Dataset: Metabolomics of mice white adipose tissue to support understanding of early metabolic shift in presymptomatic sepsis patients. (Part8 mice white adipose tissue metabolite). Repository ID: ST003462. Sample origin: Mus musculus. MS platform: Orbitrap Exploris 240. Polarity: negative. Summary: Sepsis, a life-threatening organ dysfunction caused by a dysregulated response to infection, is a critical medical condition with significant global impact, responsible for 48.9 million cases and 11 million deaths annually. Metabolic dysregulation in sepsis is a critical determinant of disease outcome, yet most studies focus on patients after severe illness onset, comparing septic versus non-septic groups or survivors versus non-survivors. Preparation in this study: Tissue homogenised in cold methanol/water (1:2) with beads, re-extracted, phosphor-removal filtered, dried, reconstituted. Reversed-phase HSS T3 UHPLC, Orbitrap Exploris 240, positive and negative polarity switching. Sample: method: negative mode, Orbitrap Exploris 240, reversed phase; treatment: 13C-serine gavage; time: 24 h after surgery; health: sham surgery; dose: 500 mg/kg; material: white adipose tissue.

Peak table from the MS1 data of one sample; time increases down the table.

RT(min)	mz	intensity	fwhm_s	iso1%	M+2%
0.05	169.925	1.3e5	8	-	-
0.05	133.906	8.3e4	4	-	-
0.07	91.912	9.2e4	61	-	-
0.09	182.897	1.1e5	29	-	-
0.09	150.983	1.0e5	23	-	-
0.09	306.829	9.0e4	8	-	-
0.09	131.952	6.1e4	10	-	-
0.09	484.789	5.9e4	24	-	-
0.10	144.943	1.2e5	30	-	-
0.10	102.934	1.1e5	35	-	-
0.10	554.720	9.9e4	8	-	-
0.10	482.790	8.3e4	13	-	-
0.10	611.718	6.3e4	14	-	-
0.10	334.880	5.5e4	17	-	-
0.10	525.809	4.7e4	8	-	-
0.11	465.787	1.5e5	57	37	-
0.11	232.931	7.8e4	17	-	-
0.11	335.862	6.0e4	15	-	-
0.11	188.942	5.5e4	29	-	-
0.11	654.720	5.2e4	11	-	-
0.11	316.870	3.9e4	16	-	-
0.12	656.715	1.7e5	16	39	16
0.12	494.790	1.2e5	16	22	45
0.12	362.875	8.3e4	59	-	-
0.12	189.932	5.8e4	21	-	-
0.12	408.789	5.1e4	15	-	-
0.12	262.858	5.0e4	13	-	-
0.13	511.793	1.6e5	57	-	-
0.13	274.859	8.2e4	57	-	-
0.13	349.868	8.2e4	13	-	-
0.13	184.957	7.2e4	17	-	-
0.13	330.887	6.8e4	14	-	-
0.13	556.720	4.5e4	10	-	-
0.13	509.798	4.0e4	15	-	-
0.15	348.859	2.0e5	57	-	-
0.15	308.864	1.4e5	15	-	-
0.15	100.905	1.1e5	11	-	-
0.15	321.872	4.1e4	15	-	-
0.16	188.933	7.0e4	26	-	-
0.17	326.830	1.7e5	20	-	-
0.17	178.880	8.2e4	23	-	-
0.17	121.913	7.6e4	18	-	-
0.17	316.801	5.6e4	10	-	-
0.17	252.830	5.4e4	8	-	-
0.17	476.818	4.7e4	13	-	-
0.18	148.919	5.3e4	65	-	-
0.21	307.856	2.0e5	58	-	-
0.22	198.803	5.0e4	11	-	-
0.23	159.869	1.5e5	24	-	-
0.23	298.835	6.3e4	13	-	-
0.24	172.938	4.8e4	26	-	-
0.24	562.728	4.6e4	13	-	-
0.25	255.770	6.2e4	9	-	-
0.25	253.773	3.9e4	9	-	-
0.26	232.764	2.6e5	18	-	-
0.26	98.907	2.4e5	13	-	-
0.26	234.761	1.8e5	20	-	-
0.26	230.766	1.5e5	20	-	-
0.26	236.759	6.9e4	14	-	-
0.28	416.797	7.2e4	44	-	-
0.28	320.858	4.0e4	10	-	-
0.29	196.941	1.2e5	54	-	-
0.30	462.797	4.5e4	42	-	-
0.32	142.947	5.7e4	35	-	-
0.34	461.795	1.3e5	47	-	-
0.37	346.865	5.6e4	56	-	-
0.39	123.878	5.7e4	10	-	-
0.41	270.866	4.4e4	24	-	-
0.50	133.907	9.9e4	23	-	-
0.50	148.879	7.4e4	40	-	-
0.51	189.870	1.7e5	40	-	-
0.54	123.902	1.5e5	36	-	-
0.54	315.864	1.0e5	48	-	-
0.54	169.907	6.9e4	49	-	-
0.55	463.794	1.1e5	47	-	-
0.61	100.934	2.6e5	3	-	-
0.61	187.874	2.3e5	41	-	-
0.61	129.936	2.3e5	3	-	-
0.61	116.928	2.0e5	4	-	-
0.61	133.907	1.4e5	29	-	-
0.61	213.873	1.2e5	35	-	-
0.61	238.875	1.1e5	35	-	-
0.61	173.926	1.0e5	4	-	-
0.61	252.916	8.1e4	39	-	-
0.61	145.881	8.0e4	31	-	-
0.61	85.946	7.5e4	3	-	-
0.61	119.907	6.2e4	4	-	-
0.61	210.879	5.8e4	4	-	-
0.61	230.843	4.2e4	16	-	-
0.64	255.822	4.7e4	39	-	-
0.70	161.850	2.0e5	33	-	-
0.70	129.867	1.5e5	40	-	-
0.70	143.884	1.0e5	44	-	-
0.70	123.878	9.1e4	35	-	-
0.70	195.811	6.0e4	24	-	-
0.71	197.808	8.4e4	25	-	-
0.71	257.819	4.4e4	34	-	-
0.75	352.853	6.7e4	45	-	-
0.76	103.920	5.1e4	63	-	-
0.80	102.934	8.8e4	26	-	-
0.81	195.907	4.4e4	32	-	-
0.82	165.844	6.7e4	35	-	-
0.83	209.834	1.6e5	36	-	-
0.83	265.890	6.7e4	25	-	-
0.85	163.847	1.9e5	35	-	-
0.85	219.863	1.9e5	35	-	-
0.85	242.888	5.6e4	33	-	-
0.85	283.856	4.6e4	13	-	-
0.86	102.949	2.7e5	4	-	-
0.86	293.885	6.7e4	24	-	-
0.86	500.785	5.2e4	19	-	-
0.86	228.846	4.9e4	31	-	-
0.91	199.899	2.3e5	48	-	-
0.91	197.940	1.2e5	7	-	-
0.91	308.864	9.2e4	7	-	-
0.91	160.893	5.5e4	26	-	-
0.91	335.862	5.3e4	7	-	-
0.91	151.897	4.3e4	43	-	-
0.92	163.941	3.0e5	53	-	-
0.92	344.866	2.8e5	7	13	-
0.92	170.871	2.7e5	7	-	-
0.92	128.878	2.3e5	7	-	-
0.92	179.936	2.1e5	56	-	-
0.92	233.931	1.9e5	61	-	-
0.92	153.913	1.8e5	48	-	-
0.92	154.947	1.7e5	55	-	-
0.92	334.838	1.6e5	7	-	-
0.92	143.935	1.6e5	61	-	-
0.92	187.861	1.5e5	7	-	-
0.92	326.830	1.5e5	7	16	41
0.92	223.902	1.4e5	36	-	-
0.92	197.890	1.4e5	6	-	-
0.92	138.907	1.0e5	11	-	-
0.92	163.929	9.7e4	5	-	-
0.92	248.887	9.7e4	6	-	-
0.92	92.920	9.2e4	11	-	-
0.92	199.935	9.0e4	6	-	-
0.92	349.868	8.8e4	7	-	-
0.92	200.933	8.0e4	52	-	-
0.92	342.871	7.7e4	6	-	-
0.92	215.926	7.7e4	6	-	-
0.92	207.919	7.6e4	6	-	-
0.92	205.936	6.8e4	37	-	-
0.92	498.785	6.8e4	25	21	-
0.92	238.858	6.7e4	7	-	-
0.92	209.927	6.3e4	5	-	-
0.92	212.882	6.2e4	7	-	-
0.92	149.887	5.9e4	7	-	-
0.92	258.916	5.4e4	7	-	-
0.92	334.864	5.3e4	6	-	-
0.92	343.870	5.1e4	6	-	-
0.92	240.855	4.6e4	5	-	-
0.92	174.865	4.5e4	6	-	-
0.92	195.913	4.4e4	8	-	-
0.92	316.801	4.2e4	7	-	-
0.92	188.908	4.2e4	6	-	-
0.93	123.902	1.8e5	24	-	-
0.93	155.910	6.7e4	47	-	-
0.93	275.918	6.4e4	25	-	-
0.93	199.805	4.0e4	6	-	-
0.95	164.836	1.1e5	7	-	-
0.95	210.885	7.2e4	8	-	-
0.95	285.909	5.9e4	9	-	-
0.95	336.835	4.9e4	6	-	-
0.95	260.837	4.1e4	7	-	-
0.96	172.868	1.8e5	7	-	-
0.96	153.900	1.0e5	6	-	-
0.96	183.848	9.1e4	6	-	-
0.96	189.858	8.4e4	6	-	-
0.96	453.786	7.7e4	57	-	-
0.96	185.845	6.0e4	6	-	-
0.96	193.877	6.0e4	7	-	-
0.96	339.838	4.9e4	8	-	-
0.96	203.906	4.8e4	11	-	-
0.96	298.835	4.6e4	7	-	-
0.98	256.955	2.1e5	7	-	-
0.98	210.950	8.1e4	5	-	-
0.98	246.965	8.0e4	7	-	-
0.98	150.983	7.9e4	11	-	-
1.00	179.981	8.9e4	9	-	-
1.00	248.904	8.2e4	47	-	-
1.00	228.960	7.6e4	5	-	-
1.00	180.982	4.5e4	11	-	-
1.00	157.863	4.4e4	36	-	-
1.01	294.880	2.1e5	4	28	52
1.01	275.906	7.3e4	4	-	-
1.01	220.909	7.0e4	37	-	-
1.01	365.884	6.5e4	4	-	-
1.01	117.936	6.4e4	12	-	-
1.01	303.913	6.3e4	26	-	-
1.01	312.917	4.5e4	3	-	-
1.02	302.874	2.7e5	3	-	-
1.02	132.981	2.7e5	3	-	-
1.02	304.871	2.5e5	3	23	54
1.02	131.984	2.2e5	3	8	-
1.02	548.852	2.1e5	3	23	20
1.02	532.875	1.6e5	3	41	43
1.02	312.903	1.4e5	3	-	-
1.02	564.828	1.3e5	3	-	-
1.02	450.844	1.2e5	3	-	-
1.02	144.904	1.1e5	4	-	-
1.02	306.907	1.1e5	4	-	-
1.02	314.900	1.1e5	2	-	-
1.02	154.933	9.3e4	3	-	-
1.02	274.879	9.2e4	3	-	-
1.02	317.886	8.4e4	3	36	-
1.02	118.966	8.4e4	3	-	-
1.02	276.876	7.9e4	5	-	-
1.02	308.906	7.5e4	3	-	-
1.02	305.909	7.3e4	5	-	-
1.02	161.926	7.1e4	3	-	-
1.02	100.914	7.0e4	3	-	-
1.02	102.911	6.8e4	3	-	-
1.02	130.967	6.7e4	3	-	-
1.02	316.898	6.4e4	4	-	-
1.02	188.894	6.0e4	3	-	-
1.02	328.880	6.0e4	3	-	-
1.02	190.891	5.9e4	3	-	-
1.02	276.914	5.6e4	3	-	-
1.02	292.930	5.5e4	2	-	-
1.02	327.878	5.4e4	2	-	-
1.02	102.989	5.4e4	3	-	-
1.02	386.939	5.4e4	2	38	-
1.02	328.894	5.3e4	5	-	-
1.02	307.907	5.2e4	3	-	-
1.02	150.954	5.0e4	3	-	-
1.02	516.898	4.9e4	3	-	-
1.02	318.852	4.8e4	2	-	-
1.02	694.787	4.7e4	3	-	-
1.02	276.897	4.6e4	3	-	-
1.02	262.930	4.5e4	3	-	-
1.02	678.811	4.4e4	3	-	-
1.02	182.946	4.2e4	3	-	-
1.02	340.946	4.0e4	3	-	-
1.02	536.830	4.0e4	3	-	-
1.02	438.863	3.9e4	3	-	-
1.03	134.875	1.8e5	3	-	-
1.03	136.984	9.0e4	3	-	-
1.03	110.943	7.3e4	3	-	-
1.03	278.874	5.7e4	3	-	-
1.03	138.871	5.7e4	3	-	-
1.03	289.949	5.3e4	3	-	-
1.03	140.868	5.2e4	3	-	-
1.03	535.647	4.6e4	3	-	-
1.03	112.940	4.4e4	3	-	-
1.03	148.900	3.9e4	3	-	-
1.04	152.978	2.3e5	3	-	-
1.04	136.872	2.2e5	3	-	-
1.04	180.862	1.2e5	3	-	-
1.04	178.865	8.1e4	3	-	-
1.04	138.869	6.7e4	3	-	-
1.04	182.860	5.2e4	3	-	-
1.04	108.989	4.9e4	5	-	-
1.04	260.919	4.7e4	4	-	-
1.06	159.869	2.0e5	3	-	-
1.06	226.966	1.8e5	2	-	-
1.08	242.944	1.8e5	3	-	-
1.08	230.977	9.5e4	3	-	-
1.08	192.929	6.6e4	3	-	-
1.09	130.958	2.1e5	3	-	-
1.09	327.010	1.9e5	3	-	-
1.09	145.098	1.9e5	3	-	-
1.09	326.904	1.6e5	3	-	-
1.09	258.916	1.4e5	3	-	-
1.09	580.806	1.2e5	3	-	-
1.09	342.984	6.7e4	3	-	-
1.10	216.928	2.5e5	3	-	-
1.10	198.918	1.8e5	3	-	-
1.10	176.936	1.4e5	3	-	-
1.10	232.902	1.3e5	3	-	-
1.11	258.039	1.2e5	5	-	-
1.11	194.947	7.5e4	3	-	-
1.12	172.843	2.7e5	3	-	-
1.12	162.830	2.0e5	3	-	-
1.12	87.009	1.9e5	4	-	-
1.12	168.991	1.5e5	3	-	-
1.12	153.869	1.5e5	3	-	-
1.12	221.903	1.3e5	7	-	-
1.13	199.793	2.9e5	3	-	-
1.13	191.995	2.3e5	3	-	-
1.13	203.087	2.3e5	4	-	-
1.13	129.019	1.9e5	6	-	-
1.13	203.074	1.6e5	4	-	-
1.13	88.040	1.3e5	3	-	-
1.13	289.033	1.2e5	5	-	-
1.14	201.071	2.0e5	4	-	-
1.14	220.814	1.3e5	4	-	-
1.14	354.026	1.1e5	3	-	-
1.14	209.030	1.0e5	3	-	-
1.14	113.036	9.9e4	3	-	-
1.14	157.863	8.6e4	4	-	-
1.15	165.844	2.9e5	4	-	-
1.15	79.958	1.6e5	3	-	-
1.15	241.758	1.4e5	2	-	-
1.15	203.844	1.1e5	5	-	-
1.15	269.938	1.1e5	3	-	-
1.16	179.842	1.5e5	5	-	-
1.16	267.072	1.1e5	4	-	-
1.16	310.941	9.6e4	3	-	-
1.16	129.867	8.7e4	5	-	-
1.16	181.838	8.2e4	2	-	-
1.16	108.012	7.2e4	3	-	-
1.17	237.847	3.0e5	3	-	-
1.17	96.960	2.7e5	5	-	-
1.17	259.816	1.8e5	2	-	-
1.17	219.846	1.6e5	3	-	-
1.17	218.078	1.0e5	3	-	-
1.17	221.843	9.9e4	3	-	-
1.17	138.860	8.1e4	10	-	-
1.17	161.057	5.4e4	3	-	-
1.19	168.836	1.3e5	3	-	-
1.19	172.830	1.1e5	2	-	-
1.19	225.897	9.1e4	2	-	-
1.19	135.902	8.9e4	3	-	-
1.19	201.052	6.4e4	3	-	-
1.20	74.025	2.9e5	3	-	-
1.20	248.922	2.4e5	2	-	-
1.20	143.865	2.1e5	3	-	-
1.20	170.833	1.7e5	3	-	-
1.20	191.855	1.7e5	2	-	-
1.20	285.990	1.2e5	3	-	-
1.20	270.935	1.1e5	3	-	-
1.20	183.848	1.1e5	3	-	-
1.20	185.845	7.2e4	3	-	-
1.20	177.913	7.1e4	5	-	-
1.20	202.929	4.4e4	3	-	-
1.21	102.949	2.5e5	9	-	-
1.21	402.165	2.3e5	3	-	-
1.21	175.072	2.1e5	3	-	-
1.21	131.083	1.9e5	3	-	-
1.21	381.110	1.8e5	3	-	-
1.21	258.979	1.1e5	3	-	-
1.21	319.091	1.0e5	3	-	-
1.21	202.084	1.0e5	5	-	-
1.21	204.932	9.3e4	3	-	-
1.21	368.088	7.4e4	3	-	-
1.21	124.991	6.3e4	4	-	-
1.21	176.942	4.0e4	5	-	-
1.22	292.073	2.8e5	3	-	-
1.22	189.052	2.4e5	3	-	-
1.22	141.936	2.3e5	5	-	-
1.22	559.205	2.3e5	3	-	-
1.22	375.154	1.6e5	3	-	-
1.22	129.936	1.5e5	7	-	-
1.22	354.074	1.4e5	4	-	-
1.22	237.939	1.1e5	4	-	-
1.22	163.025	7.7e4	3	-	-
1.22	294.069	7.3e4	3	-	-
1.22	171.041	6.4e4	3	-	-
1.22	85.947	5.9e4	3	-	-
1.22	158.931	5.2e4	4	-	-
1.22	203.937	4.7e4	4	-	-
1.22	133.014	4.6e4	5	-	-
1.22	325.126	4.2e4	2	-	-
1.23	175.942	2.8e5	5	-	-
1.23	286.974	2.7e5	3	-	-
1.23	253.050	2.6e5	3	-	-
1.23	189.940	2.3e5	5	-	-
1.23	186.934	2.2e5	6	-	-
1.23	152.996	2.0e5	3	-	-
1.23	383.100	1.7e5	3	-	-
1.23	205.036	1.6e5	3	-	-
1.23	246.073	1.5e5	3	-	-
1.23	142.944	1.3e5	5	-	-
1.23	101.024	1.2e5	7	-	-
1.23	71.014	1.2e5	6	-	-
1.23	347.018	9.6e4	3	-	-
1.23	402.026	8.6e4	3	-	-
1.23	143.035	6.2e4	5	-	-
1.23	319.984	5.6e4	3	-	-
1.23	150.071	5.5e4	3	-	-
1.23	144.952	5.1e4	4	-	-
1.23	401.018	4.4e4	3	-	-
1.23	131.035	4.3e4	7	-	-
1.23	243.027	4.3e4	5	-	-
1.24	205.083	2.5e5	3	-	-
1.24	366.109	2.1e5	4	-	-
1.24	245.971	1.9e5	4	-	-
1.24	119.035	1.6e5	6	-	-
1.24	113.024	1.1e5	6	-	-
1.24	259.105	1.0e5	5	-	-
1.24	161.046	9.6e4	7	-	-
1.24	315.081	6.5e4	3	-	-
1.24	369.122	4.9e4	3	-	-
1.24	346.011	4.9e4	3	-	-
1.24	118.993	4.9e4	8	-	-
1.24	253.979	4.0e4	3	-	-
1.25	306.969	2.5e5	3	-	-
1.25	366.990	2.4e5	2	-	-
1.25	427.127	1.9e5	3	-	-
1.25	217.048	1.1e5	3	-	-
1.25	181.072	7.4e4	4	-	-
1.25	270.911	7.1e4	3	-	-
1.26	246.874	2.3e5	2	-	-
1.26	239.077	2.1e5	3	-	-
1.26	213.017	1.8e5	3	-	-
1.26	247.810	1.5e5	3	-	-
1.26	343.891	1.4e5	3	-	-
1.26	307.915	1.3e5	3	-	-
1.26	339.838	9.9e4	3	-	-
